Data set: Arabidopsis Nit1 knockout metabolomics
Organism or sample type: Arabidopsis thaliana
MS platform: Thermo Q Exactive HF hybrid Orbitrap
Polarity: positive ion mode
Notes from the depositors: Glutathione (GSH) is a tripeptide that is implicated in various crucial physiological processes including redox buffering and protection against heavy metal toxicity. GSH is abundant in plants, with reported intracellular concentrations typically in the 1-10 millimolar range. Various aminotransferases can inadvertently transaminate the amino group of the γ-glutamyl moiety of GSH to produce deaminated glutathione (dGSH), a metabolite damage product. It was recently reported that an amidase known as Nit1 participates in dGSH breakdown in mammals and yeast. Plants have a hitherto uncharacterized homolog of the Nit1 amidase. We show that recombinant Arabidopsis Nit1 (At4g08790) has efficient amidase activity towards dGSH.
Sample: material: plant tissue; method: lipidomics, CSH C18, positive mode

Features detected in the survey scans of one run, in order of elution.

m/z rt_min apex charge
917.7012 9.71 4.6e5 1
213.2329 9.73 3.2e5 -
214.9520 9.73 3.2e5 -
1036.8705 9.74 3.5e5 -
922.7876 9.76 8.9e5 1
927.7430 9.76 5.3e5 1
214.1092 9.80 4.7e5 -
214.1481 9.80 4.5e5 -
683.6546 9.82 6.8e5 1
971.7839 9.82 6.0e5 1
338.3422 9.82 5.4e5 -
436.3427 9.82 3.3e5 -
708.6658 9.82 3.2e5 -
966.8289 9.83 6.6e5 1
303.1475 9.83 3.6e5 -
279.1739 9.84 3.5e5 -
682.6511 9.84 1.2e6 -
687.6067 9.85 5.8e5 1
214.0339 9.86 4.2e5 -
812.7295 9.89 1.2e6 1
817.6852 9.89 7.2e5 1
545.5093 9.89 5.8e5 1
695.5754 9.90 5.4e5 1
135.0840 9.90 3.3e5 -
411.7860 9.91 3.6e5 2
690.6190 9.91 3.2e5 1
1142.3697 9.91 1.1e6 1
709.5907 9.93 4.4e5 -
149.0175 9.96 6.2e5 -
492.4053 9.98 4.2e5 -
477.4463 10.00 4.0e5 1
545.5091 10.02 2.4e6 1
817.6849 10.02 1.1e6 1
279.1739 10.02 4.1e5 -
774.7136 10.02 3.9e5 1
874.7783 10.05 6.4e5 -
877.7272 10.05 2.1e6 1
851.7115 10.05 4.3e5 -
130.1615 10.07 4.6e5 -
872.7718 10.07 3.4e6 1
846.7560 10.07 8.2e5 1
839.6686 10.07 3.5e5 1
852.7139 10.07 3.3e5 -
898.7876 10.08 2.5e6 1
834.7140 10.08 1.2e6 1
903.7430 10.09 1.6e6 1
214.0995 10.09 1.2e6 -
214.0709 10.09 3.8e5 -
683.5748 10.11 5.4e5 -
383.3679 10.11 4.4e5 -
1014.8295 10.12 1.7e6 1
1019.7847 10.12 1.4e6 1
678.6199 10.12 4.1e5 1
1027.8472 10.14 7.3e5 1
1022.8921 10.14 6.8e5 1
929.7587 10.14 4.2e5 1
924.8032 10.15 7.9e5 -
747.6087 10.15 4.0e5 1
925.8060 10.18 4.8e5 -
191.0707 10.18 1.3e6 -
756.7240 10.18 4.1e5 1
409.3833 10.18 3.4e5 -
686.6463 10.19 2.4e6 1
691.6014 10.19 5.8e5 1
994.8607 10.26 1.1e6 1
999.8155 10.26 1.1e6 1
713.5645 10.31 3.6e5 1
135.0840 10.31 3.3e5 -
840.7609 10.32 4.0e6 1
697.5909 10.32 3.8e6 1
397.3836 10.32 3.2e6 1
545.5091 10.32 2.4e6 1
845.7162 10.32 1.9e6 1
1000.8531 10.32 9.8e5 1
1005.8047 10.32 4.2e5 1
395.3677 10.33 5.5e5 -
214.0323 10.33 4.3e5 -
964.8132 10.34 5.0e5 1
711.6063 10.36 7.9e5 1
409.3837 10.36 6.6e5 1
279.1739 10.36 5.1e5 -
969.7682 10.36 3.2e5 1
163.1331 10.41 1.9e6 -
848.7714 10.41 9.1e5 1
755.6686 10.41 6.0e5 1
750.7133 10.41 5.6e5 1
853.7265 10.41 5.1e5 1
874.7873 10.42 9.0e5 1
477.4464 10.42 8.1e5 1
879.7430 10.43 5.2e5 1
214.1091 10.43 4.4e5 -
901.8059 10.45 6.2e5 -
213.2318 10.45 3.8e5 -
214.9536 10.45 3.5e5 -
214.1021 10.47 1.5e6 -
905.7588 10.47 6.8e5 1
142.0042 10.47 3.3e5 -
900.8032 10.48 1.1e6 -
685.5904 10.52 4.5e5 1
214.0709 10.52 4.2e5 -
135.0840 10.52 3.3e5 -
383.3677 10.52 3.3e5 1
214.0338 10.53 4.0e5 -
214.1444 10.54 3.3e5 -
150.0269 10.54 3.3e6 -
795.7004 10.60 5.0e5 1
926.8184 10.60 4.8e5 1
150.0269 10.60 3.3e6 -
790.7449 10.60 8.0e5 1
279.1740 10.63 4.4e5 -
821.7155 10.63 3.4e5 1
817.7632 10.64 6.1e5 1
816.7608 10.64 6.1e5 -
749.6239 10.65 5.2e5 -
409.3835 10.65 5.0e5 1
978.8484 10.65 3.4e5 1
1024.8972 10.66 4.0e5 -
847.7316 10.68 2.4e6 1
1022.8918 10.68 1.7e6 1
1027.8465 10.68 1.6e6 1
714.6778 10.68 4.9e5 1
863.7044 10.68 3.7e5 1
397.3835 10.71 3.7e6 1
694.6511 10.71 2.7e6 1
699.6064 10.72 3.2e6 1
795.7005 10.72 2.1e6 1
562.5358 10.72 5.1e5 1
214.0317 10.74 4.1e5 -
880.7922 10.74 1.2e6 -
885.7466 10.74 3.9e5 1
279.1454 10.76 4.1e5 -
881.7964 10.76 7.0e5 -
217.9705 10.76 3.8e5 -
135.0840 10.76 3.4e5 -
992.8448 10.77 2.0e6 1
997.7998 10.77 1.6e6 1
747.6089 10.77 5.2e5 1
902.8186 10.80 9.5e5 1
130.1614 10.80 5.3e5 -
908.7760 10.80 3.8e5 -
876.8027 10.80 4.5e5 1
907.7730 10.82 4.7e5 -
213.2325 10.87 3.2e5 -
142.0042 10.90 3.3e5 -
144.1750 10.93 7.3e5 -
978.8658 10.93 1.2e6 1
983.8211 10.93 5.0e5 -
214.0708 10.94 4.3e5 -
150.0269 10.95 4.0e6 -
279.1455 10.95 6.2e5 -
338.2333 10.95 4.4e5 -
283.2749 10.95 3.9e5 -
868.8283 10.96 8.5e5 -
939.9139 10.96 5.9e5 1
873.7830 10.96 3.7e5 -
984.8249 10.96 3.5e5 1
265.1441 10.96 3.4e5 -
897.8624 10.96 3.9e5 -
830.7764 10.98 1.0e6 1
890.7638 10.98 9.5e5 1
908.8229 10.98 4.1e5 1
835.7314 10.98 3.8e5 1
877.7993 10.98 3.7e5 -
691.4195 10.98 3.4e5 -
214.0329 11.00 4.3e5 -
150.0269 11.01 3.4e6 -
845.7950 11.02 6.4e5 1
849.7474 11.03 6.3e5 1
823.7318 11.04 4.1e6 1
844.7919 11.04 8.2e5 -
562.5359 11.04 5.7e5 1
839.7055 11.04 4.8e5 1
395.3677 11.04 3.9e5 1
369.3522 11.04 3.6e5 -
463.4304 11.04 3.5e5 -
327.3051 11.04 3.4e5 -
158.9643 11.07 3.2e5 -
135.0840 11.10 3.3e5 -
908.8232 11.11 6.2e5 1
823.7322 11.13 2.3e6 1
1026.8350 11.13 1.9e6 -
121.0287 11.13 3.7e5 -
1090.9538 11.13 3.4e5 -
562.5356 11.14 8.2e5 1
1020.8762 11.15 3.5e6 1
1025.8314 11.15 2.1e6 -
747.6089 11.15 1.1e6 1
1027.8379 11.15 5.4e5 -
352.2489 11.15 5.1e5 -
327.3051 11.15 4.3e5 -
948.8555 11.16 4.3e5 1
338.3422 11.16 4.3e5 -
1047.8922 11.16 3.2e5 -
214.0743 11.17 7.3e5 -
212.0748 11.17 4.4e5 -
214.1091 11.18 3.6e5 -
279.1740 11.20 3.9e5 -
1000.8492 11.21 3.7e5 1
691.4192 11.21 3.5e5 -
218.9202 11.22 3.8e5 -
